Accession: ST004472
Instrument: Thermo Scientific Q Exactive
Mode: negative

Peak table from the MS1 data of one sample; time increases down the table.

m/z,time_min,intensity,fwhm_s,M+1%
281.575,2.21,1.3e5,5,37
239.129,2.22,2.1e5,5,-
295.121,2.22,2.0e5,12,-
308.129,2.22,1.9e5,7,-
354.174,2.22,1.3e5,5,-
234.064,2.22,1.2e5,5,-
241.072,2.23,4.0e5,5,31
207.012,2.23,1.6e5,6,-
309.606,2.24,1.2e5,5,-
475.180,2.25,3.5e5,6,26
513.288,2.25,2.9e5,12,33
269.131,2.25,1.4e5,6,-
301.627,2.25,4.1e5,8,-
299.611,2.26,2.0e5,10,33
291.124,2.27,1.6e5,7,-
95.980,2.27,1.4e5,33,-
221.083,2.28,3.1e5,6,25
313.238,2.28,1.1e5,7,-
351.044,2.28,1.2e5,6,-
246.007,2.29,7.9e5,12,10
255.114,2.29,2.8e5,5,15
181.087,2.29,2.2e5,6,-
308.635,2.29,6.0e5,8,-
473.164,2.29,5.1e5,7,25
430.332,2.29,3.3e5,5,30
665.314,2.29,1.8e5,5,-
302.128,2.29,1.7e5,8,-
271.228,2.30,2.1e5,4,-
137.024,2.30,1.5e5,6,-
769.501,2.30,6.8e5,6,49
300.619,2.30,4.1e5,18,37
426.301,2.30,1.7e5,5,-
512.266,2.30,1.7e5,10,31
650.278,2.30,1.5e5,8,-
343.169,2.30,1.2e5,9,-
396.348,2.31,8.6e5,5,26
171.012,2.31,2.9e5,4,-
309.136,2.31,2.5e5,7,-
367.357,2.31,1.7e5,6,-
275.593,2.31,1.7e5,4,-
416.317,2.31,1.7e5,5,-
276.127,2.31,1.3e5,5,-
312.132,2.32,3.1e5,6,-
255.212,2.32,3.0e5,5,24
277.145,2.32,2.7e5,10,-
525.252,2.32,2.6e5,7,-
394.332,2.32,2.2e5,5,-
328.042,2.32,2.1e5,2,-
402.300,2.32,2.0e5,4,-
324.114,2.32,1.7e5,12,38
400.216,2.32,1.3e5,4,-
232.023,2.32,1.2e5,4,-
263.632,2.33,1.8e5,5,-
423.220,2.33,4.5e5,4,29
328.050,2.33,1.7e5,2,-
527.268,2.33,1.5e5,11,-
295.450,2.33,1.4e5,4,-
283.243,2.34,8.7e5,3,-
382.332,2.34,2.9e5,4,27
368.316,2.34,2.8e5,5,-
392.316,2.34,2.8e5,4,23
355.167,2.34,2.7e5,6,-
338.314,2.34,2.5e5,3,-
275.148,2.34,2.0e5,5,-
465.267,2.34,2.0e5,5,-
473.257,2.34,1.8e5,4,-
169.087,2.34,1.7e5,4,-
120.016,2.34,1.3e5,39,-
655.472,2.34,8.4e5,3,49
363.326,2.34,5.9e5,5,32
263.130,2.34,5.1e5,6,-
339.216,2.34,3.7e5,4,-
356.267,2.34,3.0e5,5,-
348.141,2.34,2.8e5,5,-
363.209,2.34,2.6e5,5,-
325.311,2.34,2.1e5,3,-
334.283,2.34,1.4e5,3,-
339.326,2.35,3.4e5,5,-
350.175,2.35,2.4e5,5,-
353.343,2.35,1.9e5,4,-
359.295,2.35,1.6e5,3,-
116.928,2.35,1.4e5,9,-
284.135,2.35,1.3e5,4,-
337.310,2.35,8.8e5,5,-
357.279,2.35,7.6e5,5,30
269.139,2.35,4.4e5,6,-
285.596,2.35,3.7e5,5,-
225.113,2.35,3.0e5,7,-
325.217,2.35,3.0e5,8,-
457.153,2.35,2.9e5,5,-
360.200,2.35,2.7e5,4,-
229.196,2.35,2.4e5,3,-
594.221,2.35,2.1e5,8,-
287.202,2.35,1.7e5,4,-
297.610,2.35,1.4e5,7,-
276.103,2.35,1.3e5,6,-
527.303,2.35,1.2e5,16,-
459.345,2.35,1.2e5,8,-
354.301,2.35,1.1e5,2,-
305.124,2.36,7.9e5,7,31
657.487,2.36,4.6e5,3,45
96.960,2.36,2.9e5,10,-
329.444,2.36,2.2e5,2,-
659.502,2.36,1.9e5,3,-
333.279,2.36,6.7e5,4,-
635.501,2.36,2.9e5,3,-
306.242,2.36,2.6e5,4,-
329.434,2.36,2.5e5,2,-
351.326,2.36,2.0e5,5,-
295.447,2.36,1.6e5,2,-
263.013,2.36,1.5e5,8,-
319.263,2.36,1.5e5,3,-
543.262,2.36,1.5e5,8,-
590.209,2.36,1.4e5,4,-
345.243,2.37,3.8e5,5,-
316.236,2.37,2.1e5,3,-
317.212,2.37,2.1e5,3,-
691.330,2.37,2.0e5,10,-
286.097,2.37,1.7e5,7,-
323.295,2.37,1.5e5,3,-
219.175,2.37,1.5e5,12,-
80.965,2.37,1.4e5,4,-
73.249,2.37,1.3e5,3,-
632.476,2.37,7.2e5,3,-
629.457,2.37,6.4e5,3,42
468.119,2.37,5.8e5,6,33
399.220,2.37,5.4e5,5,-
390.160,2.37,1.6e5,1,-
355.668,2.37,1.6e5,3,-
372.185,2.37,1.5e5,2,-
509.292,2.37,1.4e5,3,-
633.488,2.38,8.2e5,3,39
348.159,2.38,3.4e5,6,-
335.295,2.38,3.2e5,5,-
271.145,2.38,2.9e5,2,-
529.283,2.38,2.5e5,10,-
321.172,2.38,1.8e5,5,-
425.235,2.38,1.7e5,4,-
660.507,2.38,1.6e5,3,-
255.992,2.38,1.5e5,5,-
576.230,2.38,3.8e5,6,-
421.298,2.38,3.3e5,6,-
276.138,2.38,2.7e5,7,-
199.097,2.38,2.7e5,4,-
299.259,2.38,2.7e5,3,-
532.302,2.38,2.7e5,3,-
489.324,2.38,2.1e5,3,-
95.952,2.38,1.5e5,2,-
801.491,2.38,1.5e5,3,-
613.519,2.39,8.3e5,3,40
191.180,2.39,7.7e5,5,23
335.152,2.39,6.5e5,5,-
609.488,2.39,6.0e5,4,41
320.169,2.39,4.6e5,6,-
603.440,2.39,4.0e5,3,54
589.518,2.39,3.8e5,4,48
316.632,2.39,3.4e5,9,52
303.607,2.39,3.3e5,6,28
257.227,2.39,2.7e5,7,-
637.282,2.39,2.7e5,9,-
591.535,2.39,2.6e5,3,27
403.288,2.39,2.6e5,3,-
615.534,2.39,2.5e5,2,-
358.169,2.39,2.2e5,2,-
441.267,2.39,2.2e5,4,-
345.281,2.39,2.0e5,2,-
539.410,2.39,2.0e5,3,-
480.278,2.39,9.3e5,5,27
468.621,2.39,4.7e5,3,41
293.248,2.39,3.8e5,6,-
249.185,2.39,3.6e5,6,-
289.217,2.39,3.4e5,2,-
397.204,2.39,3.3e5,4,-
537.394,2.39,2.3e5,3,-
209.118,2.39,2.2e5,2,-
261.631,2.39,2.2e5,2,-
138.056,2.39,2.1e5,3,-
296.118,2.39,1.8e5,6,-
277.028,2.39,1.8e5,2,-
581.457,2.40,3.9e5,4,-
349.167,2.40,3.0e5,2,-
255.635,2.40,2.7e5,3,-
519.440,2.40,2.4e5,3,-
82.954,2.40,2.4e5,8,-
517.425,2.40,2.4e5,2,-
342.176,2.40,2.3e5,6,-
509.257,2.40,2.3e5,2,-
457.331,2.40,2.1e5,5,-
143.071,2.40,2.0e5,3,-
257.216,2.40,1.6e5,2,-
294.619,2.40,8.8e5,7,47
182.045,2.40,8.5e5,6,9
377.236,2.40,5.4e5,5,-
380.255,2.40,4.5e5,6,-
341.269,2.40,3.4e5,5,-
309.170,2.40,3.2e5,4,-
553.519,2.40,2.5e5,3,-
419.283,2.40,1.1e5,3,-
381.058,2.41,5.1e5,5,-
344.287,2.41,4.1e5,5,-
